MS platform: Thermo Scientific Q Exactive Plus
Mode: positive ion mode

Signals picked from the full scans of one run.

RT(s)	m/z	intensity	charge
765	751.4376	1.3e6	-
765	783.3747	9.2e5	-
765	867.3697	5.4e5	1
765	478.3291	4.4e5	-
765	92.0368	2.0e6	-
765	829.3713	7.1e5	2
765	383.3308	6.2e5	-
765	401.3411	6.1e5	-
765	851.8857	6.1e5	-
765	183.0803	5.0e5	-
765	415.3204	4.9e5	-
766	448.2510	3.5e6	1
766	440.2849	2.2e6	1
766	84.0809	1.6e6	-
766	468.2798	1.2e6	1
766	518.3232	9.1e5	-
766	417.3361	9.0e5	-
766	785.3448	8.1e5	2
766	446.2531	7.4e5	1
766	807.3589	6.6e5	2
766	399.3255	4.8e5	-
767	97.5143	1.7e6	-
767	156.9907	9.0e5	-
767	295.2267	7.7e5	-
767	330.2636	7.5e5	-
767	741.3193	6.9e5	2
767	351.3369	6.4e5	-
767	763.3331	6.0e5	2
768	409.3421	1.6e6	-
768	115.9640	1.1e6	-
768	332.2791	8.4e5	-
768	719.3058	5.5e5	2
768	205.6030	5.2e5	-
768	99.5121	3.0e6	-
768	716.5085	1.6e6	1
768	610.4261	4.8e5	2
769	286.3102	1.1e6	-
769	330.2999	9.3e5	-
769	588.4128	6.6e5	2
770	314.3050	9.9e5	1
770	365.3523	8.3e5	-
770	566.3997	6.3e5	2
771	542.3889	3.0e6	1
771	373.2734	2.2e6	1
771	109.0223	2.0e6	-
771	614.4467	1.3e6	1
771	174.1276	1.1e6	1
771	141.9833	9.2e5	-
771	111.5218	8.4e5	-
771	329.2142	7.8e5	-
771	355.2628	7.7e5	-
771	525.3623	6.9e5	-
771	165.0909	6.5e5	-
771	90.5068	6.3e5	-
771	804.2121	4.9e5	-
771	429.3723	4.5e5	-
771	120.0254	4.5e5	-
771	442.3521	4.4e5	-
772	112.0178	3.2e6	-
772	110.5216	2.3e6	-
772	851.3962	1.8e6	1
772	462.2664	1.2e6	-
772	98.0135	8.6e5	-
772	109.5215	8.1e5	-
772	500.3604	7.5e5	2
772	522.3733	7.0e5	2
772	113.0166	4.9e5	-
772	454.3006	3.6e6	1
772	478.3473	8.1e5	2
773	327.3369	3.7e6	1
773	398.3262	1.6e6	1
773	97.9687	7.5e5	-
773	358.2772	7.1e5	-
773	108.5174	6.6e5	-
773	456.3343	6.5e5	2
773	498.2880	6.2e5	-
773	439.3642	5.7e5	-
774	415.3204	1.1e6	1
774	159.9691	9.6e5	-
775	244.2272	3.3e6	1
775	139.9878	2.4e6	-
775	205.0171	1.1e6	-
775	526.3578	1.1e6	1
775	223.9883	8.2e5	-
775	434.3215	5.7e5	2
775	144.9821	3.1e6	-
775	300.2897	3.1e6	1
775	227.2006	1.6e6	-
775	383.3631	8.3e5	-
777	385.3422	2.3e6	-
777	316.3210	1.9e6	1
777	329.2144	5.2e5	-
777	551.3765	4.8e5	2
777	718.5298	4.3e5	1
778	163.9905	1.4e6	-
778	100.5099	1.2e6	-
778	281.2474	6.8e5	-
779	424.3414	2.6e6	-
779	440.2762	8.4e5	-
779	346.3315	7.1e5	-
779	529.3630	5.0e5	2
779	631.1413	1.9e6	-
779	626.1860	1.4e6	-
779	87.3968	1.2e6	-
779	609.1590	9.6e5	-
779	688.4831	9.4e5	1
779	107.0851	7.4e5	-
779	109.1005	5.3e5	-
779	248.1291	4.4e5	-
779	743.9671	4.3e5	-
780	767.5812	3.9e6	-
780	1177.8837	3.7e6	-
780	807.5733	3.3e6	1
780	616.4052	2.8e6	2
780	398.3047	2.2e6	1
780	607.4000	1.8e6	2
780	243.2106	1.7e6	-
780	91.0541	1.6e6	-
780	657.4777	1.4e6	1
780	321.2572	1.3e6	-
780	105.0696	1.3e6	-
780	189.1635	1.2e6	-
780	215.1794	1.2e6	-
780	181.1221	1.2e6	-
780	195.1377	1.2e6	-
780	569.3882	1.1e6	1
780	839.5104	1.0e6	1
780	135.1165	9.7e5	-
780	540.3725	9.3e5	-
780	447.2182	9.3e5	1
780	121.1008	9.2e5	-
780	450.3568	9.2e5	-
780	119.0853	9.1e5	-
780	175.1479	9.0e5	-
780	229.1948	9.0e5	-
780	600.3942	8.5e5	1
780	89.3182	8.0e5	-
780	221.1535	7.9e5	-
780	161.1321	7.8e5	-
780	213.1482	7.2e5	-
780	147.1165	6.8e5	-
780	317.2683	6.7e5	-
780	118.0649	6.5e5	-
780	201.1635	6.5e5	-
780	203.1794	6.4e5	-
780	679.4598	6.2e5	1
780	275.2002	6.2e5	-
780	382.0875	6.1e5	-
780	149.1322	5.8e5	-
780	247.1689	5.7e5	-
780	466.3522	5.3e5	-
780	169.1221	5.0e5	-
780	507.3501	4.9e5	-
780	133.1009	4.8e5	-
780	485.3367	4.6e5	2
780	266.1398	4.6e5	-
780	249.1846	4.3e5	-
781	829.6538	3.9e6	1
781	701.3700	1.7e6	-
781	247.1292	1.5e6	2
781	696.4152	1.3e6	-
781	355.2837	1.3e6	-
781	87.2849	8.4e5	-
781	614.4101	7.9e5	-
781	337.2342	7.6e5	-
781	591.3705	5.1e5	-
781	661.9622	5.0e5	-
781	463.3240	4.6e5	-
781	355.2480	4.5e5	-
781	297.2422	4.4e5	-
782	383.3305	2.8e6	-
782	353.3525	2.8e6	1
782	416.3548	1.4e6	-
782	526.3214	1.0e6	-
782	459.3441	1.0e6	-
782	462.2666	6.8e5	-
783	286.3102	1.4e6	1
783	498.3267	3.0e6	1
783	478.2923	2.9e6	1
783	277.2162	2.0e6	1
783	692.5453	8.2e5	1
783	462.3423	8.2e5	-
783	617.4342	6.0e5	2
784	595.4208	6.1e5	2
784	314.3051	5.2e5	-
785	299.2579	3.7e6	1
785	367.3680	2.7e6	1
785	281.2473	2.7e6	-
785	339.2506	2.5e6	1
785	411.3578	1.5e6	1
785	356.3520	1.4e6	1
785	317.2685	1.1e6	-
785	293.2109	8.0e5	1
785	334.2949	7.0e5	-
785	573.4077	6.3e5	2
785	412.2141	5.7e5	-
785	287.6330	5.1e5	-
785	311.2215	4.7e5	-
786	408.3104	4.2e6	1
786	355.2629	3.7e6	1
